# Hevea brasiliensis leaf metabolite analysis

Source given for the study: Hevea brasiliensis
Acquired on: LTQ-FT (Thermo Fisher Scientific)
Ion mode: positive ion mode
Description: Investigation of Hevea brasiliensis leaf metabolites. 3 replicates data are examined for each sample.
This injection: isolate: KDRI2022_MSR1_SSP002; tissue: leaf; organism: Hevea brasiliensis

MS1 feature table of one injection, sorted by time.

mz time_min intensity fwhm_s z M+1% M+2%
233.059 6.94 3.5e3 6 - - -
242.086 6.94 3.2e3 12 - - -
755.063 6.94 3.1e3 8 - - -
527.159 6.96 1.5e4 9 - - -
379.039 6.96 1.4e4 17 - - -
307.994 6.96 1.1e4 66 - - -
522.203 6.96 7.0e3 9 - - -
479.099 6.96 6.0e3 6 - - -
443.071 6.96 4.9e3 12 - - -
753.068 6.99 3.7e3 8 - - -
843.454 6.99 3.3e3 9 - - -
247.044 7.01 6.7e3 11 - - -
271.183 7.01 4.4e3 27 - - -
381.036 7.04 5.0e3 8 - - -
330.139 7.04 4.1e3 14 - - -
271.188 7.06 2.3e4 30 1 16 -
469.354 7.06 7.3e3 15 - - -
316.159 7.06 5.5e3 11 - - -
405.197 7.06 3.9e3 65 - - -
625.267 7.06 2.7e3 19 - - -
236.184 7.09 9.4e3 12 - - -
266.233 7.09 8.3e3 33 - - -
291.130 7.09 6.1e3 8 - - -
1139.653 7.09 4.1e3 17 - - -
324.207 7.09 3.0e3 19 - - -
271.189 7.11 1.4e4 12 1 26 -
475.165 7.11 1.1e4 5 - - -
492.177 7.11 4.9e3 9 - - -
752.377 7.11 4.1e3 8 - - -
492.187 7.14 7.2e3 5 - - -
497.142 7.14 6.8e3 8 - - -
497.131 7.14 5.9e3 12 - - -
812.422 7.14 3.8e3 6 - - -
562.341 7.14 2.9e3 59 - - -
304.634 7.17 5.4e3 21 - - -
379.039 7.19 1.2e4 13 - - -
321.109 7.19 9.2e3 7 - - -
321.113 7.19 6.1e3 15 - - -
843.455 7.19 4.8e3 10 - - -
316.153 7.19 4.2e3 7 - - -
629.190 7.22 2.1e4 9 - - -
607.209 7.22 1.3e4 12 - - -
662.203 7.22 1.3e4 12 - - -
662.185 7.22 1.1e4 12 - - -
667.159 7.22 9.3e3 12 - - -
258.093 7.22 7.7e3 9 - - -
325.044 7.22 3.8e3 7 - - -
579.270 7.22 3.5e3 12 - - -
299.134 7.22 3.5e3 9 - - -
561.840 7.22 3.1e3 27 - - -
667.139 7.26 7.7e3 12 - - -
540.612 7.26 6.9e3 15 - - -
249.207 7.26 6.5e3 15 - - -
662.229 7.26 4.2e3 10 - - -
1126.689 7.26 4.1e3 16 - - -
300.127 7.31 9.0e3 6 - - -
391.284 7.31 3.7e3 14 - - -
340.116 7.33 1.5e4 7 - - -
340.121 7.33 1.3e4 7 - - -
311.995 7.33 1.2e4 15 - - -
304.641 7.33 9.5e3 13 2 50 -
291.124 7.33 9.5e3 4 - - -
361.065 7.33 7.6e3 6 - - -
539.619 7.33 6.8e3 12 - - -
305.087 7.33 4.3e3 9 - - -
525.040 7.36 9.2e3 7 - - -
381.036 7.38 7.4e3 10 - - -
1103.703 7.38 3.4e3 24 - - -
611.277 7.38 2.8e3 25 - - -
366.285 7.41 1.6e4 6 - - -
501.077 7.41 8.6e3 15 - - -
242.018 7.41 6.2e3 6 - - -
405.458 7.41 3.7e3 36 - - -
380.028 7.43 8.0e3 18 - - -
377.037 7.43 4.7e3 34 - - -
291.032 7.43 4.6e3 9 - - -
382.029 7.43 4.5e3 9 - - -
355.035 7.43 2.8e3 20 - - -
348.024 7.48 1.6e4 9 - - -
540.947 7.48 5.7e3 29 - - -
380.022 7.51 9.9e3 33 - - -
379.038 7.53 2.2e4 10 - - -
306.997 7.53 2.0e4 10 - - -
463.001 7.53 1.6e4 10 - - -
610.275 7.53 1.5e4 78 - - -
304.634 7.53 7.0e3 23 - - -
353.003 7.53 5.2e3 13 - - -
575.041 7.53 4.9e3 18 - - -
1123.647 7.53 4.6e3 24 1 100 -
612.988 7.53 4.0e3 21 - - -
313.015 7.53 3.8e3 24 - - -
405.447 7.53 3.7e3 15 - - -
334.995 7.53 3.1e3 9 - - -
625.266 7.53 2.8e3 16 - - -
311.995 7.56 1.4e4 12 1 22 -
625.276 7.56 1.2e4 52 1 34 -
266.233 7.56 7.9e3 26 - - -
441.006 7.56 7.2e3 30 - - -
306.991 7.56 5.4e3 23 - - -
332.046 7.56 5.3e3 10 - - -
405.208 7.56 4.9e3 23 - - -
405.459 7.56 4.4e3 21 - - -
328.979 7.56 4.0e3 15 - - -
221.013 7.56 3.9e3 18 - - -
220.509 7.56 3.7e3 23 - - -
483.014 7.56 3.7e3 27 - - -
597.021 7.56 3.6e3 12 - - -
291.020 7.56 3.4e3 12 - - -
611.263 7.56 3.0e3 55 - - -
478.966 7.58 5.5e3 29 - - -
634.969 7.58 4.0e3 18 - - -
311.988 7.58 3.3e3 44 - - -
379.039 7.61 1.8e4 11 - - -
249.206 7.61 1.4e4 81 - - -
307.994 7.61 1.3e4 50 - - -
304.641 7.61 1.0e4 24 2 53 -
484.983 7.61 8.7e3 23 - - -
304.634 7.61 6.6e3 15 - - -
311.001 7.61 5.7e3 17 - - -
305.136 7.61 4.6e3 75 - - -
811.903 7.61 4.5e3 13 - - -
348.016 7.61 4.2e3 26 - - -
309.991 7.63 8.0e3 112 - - -
619.005 7.63 8.0e3 21 - - -
334.996 7.63 4.9e3 11 - - -
484.033 7.63 3.8e3 21 - - -
294.264 7.63 2.9e3 12 - - -
355.025 7.66 6.1e3 24 - - -
462.986 7.66 2.8e3 26 - - -
463.001 7.68 1.5e4 17 1 16 -
765.285 7.73 7.2e3 29 - - -
305.142 7.73 5.3e3 15 - - -
553.930 7.73 4.4e3 17 - - -
483.024 7.73 4.0e3 36 - - -
639.033 7.73 3.7e3 21 - - -
363.996 7.73 2.8e3 20 - - -
378.040 7.76 7.7e3 64 - - -
661.015 7.76 5.7e3 26 - - -
617.051 7.76 4.9e3 33 - - -
511.028 7.79 3.9e3 28 - - -
305.143 7.79 3.8e3 6 - - -
395.014 7.79 3.1e3 20 - - -
333.043 7.84 3.2e3 14 - - -
755.064 7.84 3.1e3 23 - - -
483.030 7.86 2.1e4 36 1 19 -
505.012 7.86 1.0e4 37 - - -
304.641 7.86 9.1e3 23 - - -
355.025 7.86 7.7e3 15 - - -
659.062 7.86 7.1e3 14 - - -
242.019 7.86 5.5e3 12 - - -
405.196 7.86 4.1e3 14 - - -
610.212 7.86 4.0e3 22 - - -
812.420 7.86 3.8e3 22 - - -
540.051 7.86 3.7e3 14 - - -
349.008 7.89 5.4e3 12 - - -
390.035 7.89 4.4e3 12 - - -
654.998 7.89 3.0e3 26 - - -
263.024 7.91 3.5e3 12 - - -
579.270 7.91 3.2e3 24 - - -
525.040 7.94 1.3e4 14 - - -
701.073 7.94 3.3e3 11 - - -
271.188 7.97 1.4e4 15 1 21 -
266.233 7.97 8.2e3 10 - - -
753.067 7.97 5.5e3 11 - - -
612.209 7.97 4.7e3 40 - - -
266.228 7.97 3.3e3 30 - - -
271.189 8.02 1.4e4 10 1 22 -
470.357 8.02 4.3e3 20 - - -
816.970 8.07 6.7e3 16 1 45 -
348.070 8.07 3.6e3 14 - - -
302.018 8.07 3.2e3 11 - - -
304.635 8.10 6.3e3 8 - - -
814.945 8.13 4.7e3 14 1 35 -
271.183 8.13 3.7e3 34 - - -
541.281 8.13 3.5e3 18 - - -
818.984 8.15 1.4e4 19 1 33 27
469.354 8.15 1.3e4 25 - - -
1125.686 8.15 1.3e4 101 - - -
812.992 8.15 1.1e4 11 1 34 -
553.262 8.15 1.1e4 43 - - -
307.994 8.15 9.0e3 28 - - -
491.336 8.15 6.1e3 10 - - -
816.942 8.15 6.0e3 13 1 33 50
814.973 8.15 5.3e3 17 1 35 -
818.967 8.15 3.4e3 24 1 47 -
413.267 8.15 3.1e3 47 - - -
361.074 8.15 3.1e3 6 - - -
812.947 8.15 2.9e3 19 - - -
428.037 8.15 2.9e3 30 - - -
812.976 8.15 2.7e3 30 - - -
249.207 8.18 6.4e3 10 - - -
356.119 8.18 3.0e3 10 - - -
811.903 8.21 4.6e3 31 - - -
311.001 8.21 3.2e3 8 - - -
276.039 8.21 2.8e3 13 - - -
271.188 8.28 1.6e4 25 - - -
356.119 8.28 8.1e3 6 - - -
308.091 8.28 5.0e3 6 - - -
304.641 8.31 9.3e3 22 - - -
361.074 8.31 7.0e3 8 - - -
405.208 8.31 4.4e3 25 - - -
309.004 8.33 5.6e3 14 - - -
324.207 8.33 3.6e3 25 - - -
405.447 8.33 3.4e3 27 - - -
291.130 8.33 3.1e3 9 - - -
469.354 8.36 1.2e4 12 - - -
276.039 8.36 4.8e3 8 - - -
381.036 8.38 6.1e3 22 - - -
309.094 8.44 3.3e3 11 - - -
1123.646 8.46 4.9e3 44 - - -
821.893 8.46 3.6e3 44 - - -
491.336 8.49 1.1e4 18 - - -
304.634 8.49 5.3e3 8 - - -
540.612 8.51 8.5e3 9 - - -
276.039 8.51 4.8e3 9 - - -
496.091 8.51 3.2e3 19 - - -
303.000 8.51 3.1e3 17 - - -
377.042 8.54 2.1e4 33 - - -
308.085 8.54 1.1e4 33 1 18 26
311.995 8.54 1.1e4 83 - - -
304.641 8.54 9.0e3 42 2 58 -
330.073 8.54 8.5e3 19 - - -
843.456 8.54 6.0e3 13 1 54 -
470.357 8.54 5.2e3 25 - - -
405.208 8.54 4.8e3 11 2 37 -
385.066 8.54 4.5e3 9 - - -
632.266 8.54 3.5e3 67 - - -
1126.689 8.54 3.3e3 82 - - -
257.163 8.54 2.7e3 19 - - -
553.596 8.56 8.4e3 52 - - -
304.634 8.56 6.7e3 26 - - -
492.339 8.56 4.9e3 25 - - -
812.418 8.65 3.2e3 46 - - -
405.196 8.70 4.0e3 131 - - -
379.039 8.73 1.5e4 26 - - -
405.208 8.73 4.6e3 8 - - -
405.459 8.73 4.0e3 37 - - -
822.410 8.75 6.7e3 19 - - -
612.209 8.75 3.9e3 40 - - -
812.422 8.75 3.0e3 36 - - -
391.284 8.75 2.9e3 13 - - -
1124.600 8.78 6.6e3 58 - - -
1123.646 8.78 5.1e3 42 - - -
1123.729 8.78 3.0e3 22 - - -
311.001 8.81 4.5e3 21 - - -
664.106 8.81 4.4e3 14 - - -
664.087 8.81 3.7e3 16 - - -
272.191 8.81 2.9e3 22 - - -
208.039 8.86 3.8e3 14 - - -
607.241 8.86 3.1e3 49 - - -
664.117 8.89 2.1e4 18 1 32 -
686.099 8.89 5.0e3 16 - - -
832.398 8.89 3.2e3 26 - - -
324.207 8.89 2.8e3 16 - - -
271.188 8.91 1.6e4 8 - - -
249.206 8.91 9.1e3 20 - - -
405.208 8.91 4.7e3 10 2 32 -
405.447 8.91 3.3e3 14 - - -
612.291 9.02 2.8e3 14 - - -
377.042 9.08 1.9e4 20 - - -
379.039 9.08 1.3e4 13 - - -
631.263 9.08 7.4e3 65 - - -
570.325 9.08 4.9e3 50 2 51 -
553.930 9.11 4.3e3 12 - - -
330.073 9.14 1.0e4 6 - - -
610.299 9.14 5.4e3 10 - - -
1101.613 9.14 3.8e3 6 - - -
811.440 9.14 3.6e3 8 - - -
561.840 9.14 3.4e3 36 - - -
607.256 9.14 3.3e3 21 - - -
405.455 9.14 3.2e3 12 - - -
821.390 9.14 3.1e3 53 1 36 -
469.354 9.16 1.1e4 18 - - -
266.233 9.16 7.8e3 48 - - -
305.136 9.16 4.6e3 42 - - -
405.208 9.16 4.6e3 45 2 32 -
818.414 9.16 3.5e3 13 - - -
229.141 9.16 3.0e3 13 - - -
607.265 9.19 1.7e4 85 - - -
821.407 9.19 1.2e4 113 2 86 -
553.262 9.19 9.5e3 16 - - -
352.055 9.19 5.3e3 15 - - -
304.635 9.19 5.2e3 9 - - -
392.043 9.19 4.2e3 11 - - -
821.362 9.19 2.8e3 59 - - -
308.088 9.22 1.7e4 13 - - -
659.139 9.22 4.5e3 8 - - -
413.266 9.22 2.7e3 11 - - -
330.073 9.24 1.9e4 8 - - -
615.175 9.24 1.4e4 9 - - -
653.122 9.24 7.1e3 8 - - -
637.157 9.24 7.0e3 8 - - -
392.044 9.24 6.5e3 6 - - -
330.065 9.24 3.8e3 12 - - -
916.365 9.27 4.3e3 8 - - -
374.037 9.27 3.1e3 9 - - -
822.911 9.27 2.7e3 12 - - -
271.188 9.29 1.5e4 20 - - -
236.185 9.29 6.3e3 12 - - -
541.281 9.29 3.1e3 20 - - -
304.641 9.32 8.7e3 30 - - -
304.634 9.32 5.9e3 22 - - -
405.447 9.32 3.1e3 40 - - -
256.042 9.35 1.5e4 6 - - -
379.039 9.35 1.3e4 13 - - -
423.005 9.35 2.8e3 12 - - -
407.032 9.38 2.1e4 8 - - -
807.021 9.38 1.9e4 8 - - -
807.048 9.38 1.9e4 8 - - -
215.015 9.38 1.9e4 9 - - -
615.026 9.38 1.9e4 8 - - -
215.013 9.38 1.7e4 8 - - -
210.058 9.38 1.4e4 6 - - -
210.059 9.38 1.4e4 6 - - -
308.015 9.38 1.2e4 12 - - -
256.038 9.38 1.1e4 8 - - -
308.523 9.38 9.2e3 8 - - -
500.032 9.38 8.6e3 6 - - -
906.429 9.38 8.2e3 9 2 73 -
307.511 9.38 6.7e3 8 - - -
403.520 9.38 5.6e3 8 - - -
464.035 9.38 3.8e3 9 - - -
438.981 9.41 1.9e4 8 - - -
599.058 9.41 1.9e4 8 - - -
637.018 9.41 1.7e4 9 - - -
379.039 9.41 1.2e4 11 - - -
519.022 9.41 1.2e4 8 - - -
407.049 9.41 1.2e4 8 - - -
307.518 9.41 1.0e4 8 - - -
851.028 9.41 9.7e3 9 - - -
643.035 9.41 9.2e3 11 - - -
1037.037 9.41 9.2e3 8 - - -
835.063 9.41 9.2e3 8 - - -
332.127 9.41 7.8e3 11 - - -
332.131 9.41 5.7e3 11 - - -
311.001 9.41 4.0e3 19 - - -
423.008 9.45 2.0e4 11 - - -
571.046 9.45 1.5e4 9 - - -
661.114 9.45 7.6e3 11 - - -
429.013 9.45 6.0e3 9 - - -
307.083 9.45 5.7e3 5 - - -
422.996 9.45 3.4e3 5 - - -
278.025 9.45 2.9e3 11 - - -
453.122 9.48 5.5e3 8 - - -
823.291 9.48 3.8e3 16 - - -
658.999 9.50 5.9e3 12 - - -
313.034 9.50 5.4e3 14 - - -
451.007 9.50 5.0e3 8 - - -
469.086 9.50 4.5e3 8 - - -
379.018 9.50 3.8e3 11 - - -
444.990 9.50 2.8e3 10 - - -
377.042 9.53 1.9e4 31 - - -
379.038 9.53 1.5e4 14 - - -
311.995 9.53 1.1e4 21 - - -
469.354 9.53 1.1e4 19 - - -
307.994 9.53 1.0e4 88 - - -
380.022 9.53 7.5e3 70 1 18 -
256.139 9.53 7.0e3 6 - - -
381.036 9.53 6.3e3 21 - - -
613.160 9.53 5.5e3 16 - - -
309.004 9.53 4.7e3 25 - - -
753.067 9.53 3.9e3 19 - - -
382.029 9.53 3.7e3 17 - - -
475.103 9.53 3.1e3 6 - - -
261.090 9.53 2.8e3 14 - - -
261.094 9.55 1.1e4 16 - - -
307.083 9.55 5.8e3 9 - - -
313.035 9.55 4.5e3 6 - - -
811.905 9.55 3.5e3 9 - - -
405.458 9.68 3.6e3 16 - - -
379.039 9.71 1.0e4 8 - - -
266.233 9.71 5.6e3 26 - - -
309.004 9.74 4.4e3 15 - - -
304.635 9.80 5.5e3 7 - - -
288.105 9.85 6.4e3 7 - - -
271.188 9.91 1.2e4 31 1 18 -
288.106 9.91 5.7e3 16 - - -
304.634 9.91 5.4e3 20 2 50 -
309.995 9.91 4.8e3 56 - - -
570.827 9.91 3.1e3 36 - - -
379.039 9.93 1.4e4 16 1 11 50
249.206 9.93 7.8e3 13 - - -
304.641 9.93 7.8e3 23 - - -
405.208 9.93 4.8e3 22 - - -
491.336 9.93 4.7e3 24 - - -
405.459 9.93 4.1e3 29 - - -
377.042 9.96 2.0e4 16 - - -
469.354 9.96 1.4e4 34 - - -
309.004 9.96 4.0e3 16 - - -
810.439 9.96 3.9e3 37 - - -
324.207 9.96 3.4e3 24 - - -
271.189 9.99 1.0e4 7 - - -
540.947 9.99 4.4e3 15 - - -
1123.647 10.10 4.6e3 47 - - -
541.282 10.10 2.9e3 33 - - -
822.395 10.10 2.7e3 16 - - -
377.042 10.12 1.9e4 10 - - -
553.930 10.12 4.3e3 16 - - -
382.029 10.12 3.8e3 33 - - -
405.447 10.12 3.0e3 31 - - -
